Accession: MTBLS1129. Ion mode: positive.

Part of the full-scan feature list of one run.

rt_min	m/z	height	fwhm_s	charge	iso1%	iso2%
2.65	501.770	3.1e3	2	2	69	-
2.65	236.992	3.0e3	4	-	-	-
2.66	390.802	1.2e4	2	-	-	-
2.66	390.600	1.1e4	2	-	-	-
2.66	371.227	8.8e3	2	1	16	-
2.66	488.253	8.1e3	2	-	-	-
2.66	391.004	7.3e3	2	-	-	-
2.66	488.000	6.7e3	2	2	73	-
2.66	325.671	4.3e3	2	3	62	-
2.66	391.878	4.0e3	2	3	83	-
2.66	332.217	4.0e3	2	-	-	-
2.66	345.213	3.8e3	2	-	-	-
2.66	391.205	3.0e3	3	-	-	-
2.66	360.212	3.0e3	2	-	-	-
2.67	393.208	2.1e4	2	1	14	-
2.67	388.253	2.0e4	2	1	17	-
2.67	318.195	5.7e3	3	1	19	-
2.67	478.600	3.6e3	2	-	-	-
2.67	480.252	3.2e3	3	-	-	-
2.67	480.001	3.1e3	2	2	58	-
2.67	218.974	3.0e3	3	-	-	-
2.67	318.190	6.2e3	3	1	17	-
2.67	305.165	3.7e3	2	2	29	-
2.68	429.745	2.9e3	3	2	51	-
2.68	599.386	3.0e3	3	-	-	-
2.69	399.126	2.0e4	2	1	14	-
2.69	336.192	6.4e3	2	-	-	-
2.69	469.008	2.1e4	2	-	-	-
2.69	468.757	2.1e4	2	2	58	-
2.69	624.673	1.1e4	2	3	108	-
2.69	597.066	6.1e3	2	-	-	-
2.69	477.854	5.3e3	2	-	-	-
2.69	387.157	5.2e3	2	-	-	-
2.69	596.814	4.7e3	2	-	-	-
2.69	469.510	4.1e3	2	-	-	-
2.69	477.657	3.7e3	3	-	-	-
2.69	373.181	3.3e3	2	-	-	-
2.69	478.056	3.1e3	3	-	-	-
2.69	637.325	3.0e3	2	3	98	-
2.70	215.125	1.8e4	4	-	-	-
2.70	543.616	1.7e4	2	3	93	-
2.70	262.110	1.0e4	2	-	-	-
2.70	257.979	1.0e4	13	-	-	-
2.70	446.235	6.1e3	3	2	49	-
2.70	814.918	4.0e3	2	2	78	-
2.70	409.721	3.7e3	2	-	-	-
2.70	417.450	3.6e3	2	2	45	-
2.70	556.265	3.4e3	2	3	74	-
2.70	299.160	3.1e3	3	-	-	-
2.70	450.248	3.0e3	3	-	-	-
2.70	450.499	3.0e3	3	-	-	-
2.70	147.091	1.5e4	4	1	11	-
2.71	462.575	6.8e3	2	3	83	-
2.71	330.201	4.6e3	2	-	-	-
2.71	355.713	3.6e3	2	2	35	-
2.71	427.731	3.1e3	2	-	-	-
2.71	266.137	1.3e4	2	-	-	-
2.71	461.011	7.5e3	2	2	62	-
2.72	461.264	8.0e3	2	-	-	-
2.72	614.348	3.0e3	2	3	119	-
2.72	346.199	5.3e3	3	-	-	-
2.72	190.123	3.5e3	2	-	-	-
2.73	553.289	5.0e3	2	-	-	-
2.73	425.141	4.1e3	3	-	-	-
2.73	511.506	7.5e3	2	2	62	-
2.73	511.756	7.3e3	2	2	32	-
2.73	681.672	4.5e3	2	3	126	-
2.73	553.490	4.2e3	2	-	-	-
2.73	622.324	3.4e3	2	-	-	-
2.73	553.091	3.0e3	3	-	-	-
2.74	391.184	4.1e3	3	-	-	-
2.74	394.874	1.3e4	2	3	55	-
2.74	332.217	9.8e3	2	-	-	-
2.74	622.799	7.9e3	2	2	74	-
2.74	591.808	6.3e3	2	2	69	-
2.75	620.318	2.1e4	2	2	60	-
2.75	426.533	1.0e4	2	3	58	-
2.75	639.290	4.6e3	2	2	79	-
2.75	271.916	3.7e3	66	-	-	-
2.75	462.477	3.6e3	2	-	-	-
2.75	432.279	2.2e4	2	1	19	-
2.75	437.235	1.5e4	2	-	-	-
2.75	341.177	1.4e4	2	-	-	-
2.75	484.311	5.7e3	2	-	-	-
2.75	231.907	5.4e3	3	-	-	-
2.75	415.253	5.4e3	2	-	-	-
2.75	478.237	3.7e3	2	-	-	-
2.75	462.227	3.5e3	2	2	47	-
2.75	615.968	3.5e3	2	3	107	-
2.75	400.584	3.4e3	2	3	70	-
2.75	478.489	3.4e3	2	-	-	-
2.75	519.288	3.2e3	2	3	51	-
2.76	236.073	3.2e3	6	-	-	-
2.76	291.164	2.2e4	2	2	32	-
2.76	788.887	1.2e4	2	2	87	-
2.76	263.138	8.6e3	2	-	-	-
2.76	576.805	8.3e3	2	2	54	-
2.76	538.911	5.7e3	2	3	72	-
2.76	300.198	4.6e3	2	2	37	-
2.76	365.863	4.3e3	2	3	58	-
2.77	343.129	2.1e4	2	1	14	-
2.77	599.388	1.3e4	2	1	32	-
2.77	384.870	1.2e4	2	3	52	-
2.77	581.316	4.1e3	2	-	-	-
2.77	526.262	3.9e3	2	3	74	-
2.77	397.519	3.2e3	2	3	50	-
2.77	406.821	3.0e3	2	-	-	-
2.78	508.271	6.0e3	2	2	47	-
2.78	508.522	4.6e3	2	-	-	-
2.78	326.165	3.9e3	3	-	-	-
2.78	407.021	3.2e3	2	-	-	-
2.78	551.310	1.1e4	2	1	34	-
2.78	511.293	6.1e3	2	-	-	-
2.78	437.737	5.0e3	2	2	64	-
2.78	437.988	4.9e3	2	-	-	-
2.78	416.198	4.8e3	2	2	41	-
2.78	375.657	4.2e3	2	-	-	-
2.78	282.907	4.1e3	4	-	-	-
2.78	425.713	3.5e3	2	2	76	-
2.79	356.684	1.2e4	2	2	36	-
2.79	583.311	9.6e3	2	3	92	-
2.79	106.084	4.0e3	2	-	-	-
2.79	236.999	3.0e3	11	-	-	-
2.80	284.658	5.2e3	2	-	-	-
2.80	257.975	9.5e3	4	-	-	-
2.80	328.222	6.1e3	3	-	-	-
2.80	392.751	3.7e3	2	2	41	-
2.80	532.787	3.1e3	2	2	57	-
2.81	640.337	2.3e4	2	-	-	-
2.81	639.938	1.4e4	2	-	-	-
2.81	533.785	1.2e4	2	-	-	-
2.81	533.615	1.2e4	2	3	60	-
2.81	609.818	8.5e3	2	2	69	-
2.81	632.322	7.4e3	4	3	95	-
2.81	640.740	7.2e3	2	-	-	-
2.81	406.880	5.1e3	2	3	67	-
2.81	799.667	4.2e3	2	2	138	-
2.81	400.877	4.1e3	3	3	70	-
2.81	534.117	4.0e3	2	-	-	-
2.81	474.495	3.6e3	4	2	60	-
2.81	419.528	3.0e3	2	3	93	-
2.81	640.539	1.5e4	2	-	-	-
2.81	533.449	6.6e3	2	-	-	-
2.81	799.918	5.6e3	3	2	61	-
2.81	497.599	4.8e3	2	3	81	-
2.81	474.744	3.8e3	4	-	-	-
2.81	236.073	2.9e3	2	-	-	-
2.82	873.761	3.9e3	3	-	-	-
2.82	904.897	3.2e3	3	2	112	-
2.82	508.610	3.0e3	2	3	87	-
2.82	443.469	2.4e4	2	2	62	-
2.82	585.632	2.3e4	2	3	98	-
2.82	603.604	1.5e4	2	3	95	-
2.82	593.314	1.4e4	2	2	55	-
2.82	519.782	1.3e4	3	2	55	-
2.82	398.702	1.3e4	3	2	43	-
2.82	598.281	1.2e4	2	3	105	-
2.82	885.926	9.7e3	2	2	95	-
2.82	430.231	8.8e3	2	-	-	-
2.82	877.939	7.1e3	2	2	95	-
2.82	395.880	6.2e3	3	3	72	-
2.82	616.252	5.9e3	2	3	84	-
2.82	610.927	5.5e3	2	3	102	-
2.82	592.956	5.4e3	2	-	-	-
2.82	452.955	5.2e3	2	2	52	-
2.82	313.173	5.1e3	3	3	40	-
2.82	605.607	5.1e3	2	3	91	-
2.82	695.350	4.8e3	2	-	-	-
2.82	419.243	4.8e3	3	1	26	-
2.82	444.219	4.6e3	2	-	-	-
2.82	439.472	4.6e3	2	2	70	-
2.82	596.278	4.5e3	2	3	77	-
2.82	741.882	4.1e3	2	2	73	-
2.82	873.900	4.0e3	3	-	-	-
2.82	873.615	3.8e3	3	-	-	-
2.82	593.628	3.1e3	2	-	-	-
2.82	873.474	2.9e3	3	1	49	-
2.83	434.733	2.2e4	3	-	-	-
2.83	548.284	1.0e4	3	1	29	9
2.83	453.205	5.0e3	2	-	-	-
2.83	439.725	4.9e3	2	-	-	-
2.83	904.905	4.1e3	3	2	88	-
2.83	874.047	3.0e3	4	-	-	-
2.83	515.038	9.7e3	2	-	-	-
2.83	514.788	9.5e3	2	2	62	-
2.83	896.920	3.5e3	2	2	131	-
2.83	624.315	3.5e3	2	2	42	-
2.84	476.306	1.6e4	2	-	-	-
2.84	481.261	9.2e3	2	1	18	-
2.84	670.321	5.9e3	2	2	75	-
2.84	686.046	4.5e3	2	3	119	-
2.84	463.692	2.9e3	2	-	-	-
2.85	477.230	2.3e4	2	1	24	-
2.85	601.985	1.3e4	2	3	108	-
2.85	451.992	1.3e4	2	-	-	-
2.85	651.372	3.2e3	2	3	117	-
2.85	235.454	2.3e4	2	-	-	-
2.85	451.742	1.4e4	2	2	48	-
2.85	86.096	4.8e3	2	-	-	-
2.85	565.286	3.3e3	2	-	-	-
2.86	540.462	4.9e3	3	-	-	-
2.86	608.917	4.5e3	2	-	-	-
2.86	497.271	4.1e3	2	-	-	-
2.86	565.487	3.9e3	2	-	-	-
2.86	444.228	3.4e3	3	2	70	-
2.86	706.608	3.3e3	2	2	54	-
2.86	609.317	3.2e3	1	-	-	-
2.86	532.878	2.2e4	2	1	13	-
2.86	665.844	2.1e4	2	2	122	-
2.86	529.475	9.5e3	3	-	-	-
2.86	675.580	8.4e3	2	2	51	-
2.86	529.675	7.6e3	2	-	-	-
2.86	529.276	6.6e3	2	-	-	-
2.86	559.648	5.6e3	2	3	123	-
2.86	675.329	5.5e3	3	2	115	-
2.86	444.400	5.4e3	2	3	44	-
2.86	552.892	5.1e3	2	-	-	-
2.86	444.566	4.7e3	3	-	-	-
2.86	609.117	4.3e3	2	-	-	-
2.86	529.875	4.2e3	2	-	-	-
2.86	553.292	3.2e3	3	-	-	-
2.86	760.896	3.1e3	2	2	62	-
2.86	900.101	2.9e3	2	3	125	-
2.87	400.183	1.5e4	2	1	19	-
2.87	533.478	1.4e4	3	-	-	-
2.87	540.669	7.7e3	3	-	-	-
2.87	540.867	6.3e3	2	-	-	-
2.87	533.678	6.3e3	2	-	-	-
2.87	371.708	6.0e3	2	2	42	-
2.87	887.454	5.3e3	2	3	144	-
2.87	378.201	4.8e3	2	-	-	-
2.87	553.092	4.2e3	3	-	-	-
2.87	541.067	4.1e3	2	-	-	-
2.87	594.612	3.8e3	2	3	80	-
2.87	340.183	3.6e3	2	-	-	-
2.87	690.859	3.0e3	3	-	-	-
2.87	470.252	1.2e4	2	-	-	-
2.87	565.603	1.2e4	2	3	92	-
2.87	554.263	6.8e3	2	3	82	-
2.87	479.238	5.8e3	3	-	-	-
2.87	514.301	3.4e3	3	-	-	-
2.88	454.238	8.6e3	3	3	72	-
2.88	478.987	6.3e3	2	2	53	-
2.88	638.313	5.8e3	2	3	100	-
2.88	231.907	5.5e3	3	-	-	-
2.88	937.989	4.1e3	3	2	97	-
2.88	552.787	3.3e3	2	-	-	-
2.88	419.216	3.0e3	2	2	58	-
2.89	393.201	1.2e4	2	2	47	-
2.89	393.452	1.1e4	2	-	-	-
2.89	523.932	7.2e3	2	3	76	-
2.89	558.622	3.8e3	2	3	75	-
2.89	165.044	3.6e3	5	-	-	-
2.89	691.360	3.3e3	3	-	-	-
2.89	416.227	3.0e3	3	1	29	-
2.89	518.765	3.8e3	2	-	-	-
2.89	518.513	3.5e3	3	2	74	-
2.90	498.282	6.2e3	2	-	-	-
2.90	498.031	5.1e3	3	2	68	-
2.91	520.332	1.1e4	2	1	23	-
2.91	590.639	3.4e3	3	3	109	-
2.91	407.455	3.2e3	2	2	47	-
2.91	407.706	3.1e3	2	-	-	-
2.91	525.286	4.5e3	2	-	-	-
2.91	256.954	3.3e3	44	-	-	-
2.92	257.975	9.7e3	4	-	-	-
2.92	542.038	4.8e3	3	2	84	-
2.92	586.640	3.7e3	3	3	100	-
2.92	434.033	3.2e3	2	-	-	-
2.92	145.001	3.0e3	11	-	-	-
2.92	592.638	5.3e3	3	3	93	-
2.92	542.043	4.1e3	3	2	99	-
2.92	595.066	3.4e3	2	-	-	-
2.92	497.283	3.2e3	2	-	-	-
2.92	594.818	3.1e3	3	2	85	-
2.93	462.904	8.4e3	2	-	-	-
2.93	693.854	3.3e3	2	2	79	-
2.93	236.070	3.1e3	4	-	-	-
2.93	463.572	3.1e3	2	-	-	-
2.93	443.898	3.0e3	2	-	-	-
2.94	798.420	1.1e4	2	2	88	-
2.94	409.204	5.0e3	2	2	48	-
2.94	408.728	4.6e3	2	-	-	-
2.94	560.257	3.9e3	2	2	47	-
2.94	592.307	3.2e3	3	-	-	-
2.94	477.230	8.5e3	2	-	-	-
2.94	644.972	8.5e3	2	3	108	-
2.94	474.746	8.0e3	2	-	-	-
2.94	474.494	6.6e3	2	2	55	-
2.94	483.981	5.4e3	2	2	66	-
2.94	545.267	5.2e3	3	3	91	-
2.94	947.979	5.1e3	2	2	127	-
2.94	507.661	4.5e3	3	-	-	-
2.94	409.454	4.2e3	2	-	-	-
2.94	454.222	3.3e3	3	-	-	-
2.94	639.649	3.2e3	2	3	115	-
2.94	373.844	3.1e3	2	3	61	-
2.95	634.071	1.1e4	2	-	-	-
2.95	634.324	9.7e3	3	-	-	-
2.95	257.979	9.1e3	5	-	-	-
2.95	484.230	6.2e3	2	-	-	-
2.95	507.459	4.7e3	2	-	-	-
2.95	634.571	4.3e3	2	-	-	-
2.95	591.282	3.8e3	2	-	-	-
2.95	558.305	8.7e3	2	1	26	-
2.95	633.820	6.8e3	3	1	26	-
2.95	483.216	4.5e3	2	-	-	-
2.95	507.257	4.4e3	3	-	-	-
2.95	439.036	4.2e3	2	-	-	-
2.95	274.968	3.5e3	3	-	-	-
2.96	448.210	2.2e4	2	3	80	-
2.96	341.177	8.1e3	2	-	-	-
2.96	671.812	7.9e3	2	2	74	-
2.96	548.797	5.8e3	2	2	35	-
2.96	439.237	5.1e3	2	-	-	-
2.96	548.549	4.9e3	2	-	-	-
2.96	460.860	3.7e3	2	-	-	-
2.96	439.438	3.5e3	2	-	-	-
2.96	549.044	3.4e3	2	-	-	-
2.96	657.352	1.2e4	3	3	107	-
2.96	740.913	4.3e3	2	2	83	-
2.97	323.055	1.5e4	2	-	-	-
2.97	477.019	9.5e3	2	1	20	13
2.97	448.994	5.0e3	2	1	21	-
2.97	494.998	3.7e3	3	-	-	-
2.97	564.358	7.1e3	2	-	-	-
2.97	246.996	5.1e3	2	-	-	-
2.97	282.907	4.0e3	3	-	-	-
2.98	276.126	1.6e4	2	1	13	-
2.98	491.248	9.2e3	2	1	33	-
2.99	498.021	1.8e4	3	-	-	-
2.99	497.772	1.6e4	3	2	67	-
2.99	621.647	9.7e3	2	3	92	-
2.99	663.357	7.0e3	3	3	112	-
2.99	498.520	4.5e3	3	-	-	-
2.99	439.526	3.5e3	2	2	58	-
2.99	439.778	3.3e3	2	-	-	-
2.99	539.337	3.2e3	2	2	74	-
3.00	535.607	1.3e4	3	3	79	-
3.00	555.290	7.5e3	2	1	23	19
3.00	802.907	6.5e3	3	2	84	-
3.00	548.259	4.3e3	1	3	79	-
3.00	511.289	3.3e3	3	3	49	-
3.00	657.107	3.3e3	2	-	-	-
3.00	525.887	3.3e3	3	-	-	-
3.00	459.229	3.1e3	2	2	60	-
3.00	698.757	3.1e3	2	-	-	-
3.00	673.937	2.9e3	3	-	-	-
3.00	666.747	2.0e4	2	-	-	-
3.00	666.145	1.7e4	2	1	31	-
3.00	555.625	1.3e4	2	-	-	-
3.00	555.456	1.2e4	2	3	76	-
3.00	666.948	1.1e4	2	-	-	-
3.00	832.931	8.4e3	2	-	-	-
3.00	832.679	8.2e3	2	2	66	-
3.00	832.428	4.8e3	2	1	63	-
3.00	555.956	4.7e3	2	-	-	-
3.00	674.136	3.2e3	2	-	-	-
3.01	455.986	6.3e3	2	2	56	-
3.01	456.234	6.0e3	2	-	-	-
3.01	500.266	3.5e3	3	-	-	-
3.01	500.015	3.3e3	2	2	66	-
3.01	608.784	7.0e3	2	2	52	-
3.01	265.723	6.6e3	2	-	-	-
3.01	524.783	4.5e3	3	2	62	-
3.01	607.646	4.0e3	2	3	100	-
3.01	154.004	4.0e3	226	-	-	-
3.01	652.010	3.2e3	3	3	117	-
3.02	316.055	1.6e4	1	-	-	-
3.02	198.941	1.5e4	5	-	-	-
3.02	318.878	1.3e4	2	-	-	-
3.02	231.910	9.2e3	3	-	-	-
3.02	280.100	8.5e3	1	-	-	-
3.02	88.022	6.6e3	1	-	-	-
3.02	100.112	4.9e3	2	-	-	-
3.02	458.858	4.4e3	2	-	-	-
3.02	538.291	5.4e3	3	3	85	-
3.02	488.270	4.8e3	2	1	32	-
3.03	508.025	9.7e3	2	-	-	-
3.03	507.774	8.4e3	3	2	76	-
3.03	262.189	4.5e3	2	-	-	-
3.03	676.695	4.5e3	3	3	106	-
3.03	201.112	4.3e3	2	-	-	-
3.03	236.999	3.1e3	6	-	-	-
3.03	608.386	4.3e3	1	1	32	-
3.04	217.143	1.1e4	2	-	-	-
3.04	109.043	5.2e3	2	-	-	-
3.04	486.584	4.7e3	2	3	86	-
3.04	274.965	3.7e3	6	-	-	-
3.04	112.978	1.2e4	241	-	-	-
3.04	534.893	5.2e3	2	-	-	-
3.04	430.219	5.1e3	2	2	54	-
3.04	535.096	4.5e3	2	-	-	-
3.04	566.260	3.9e3	3	-	-	-
3.04	602.046	3.7e3	2	-	-	-
3.04	534.692	3.5e3	2	-	-	-
3.05	511.594	5.1e3	2	3	88	-
3.05	445.912	3.6e3	2	3	49	-
3.05	481.252	3.1e3	3	3	77	-
3.06	587.541	1.3e4	3	2	87	-
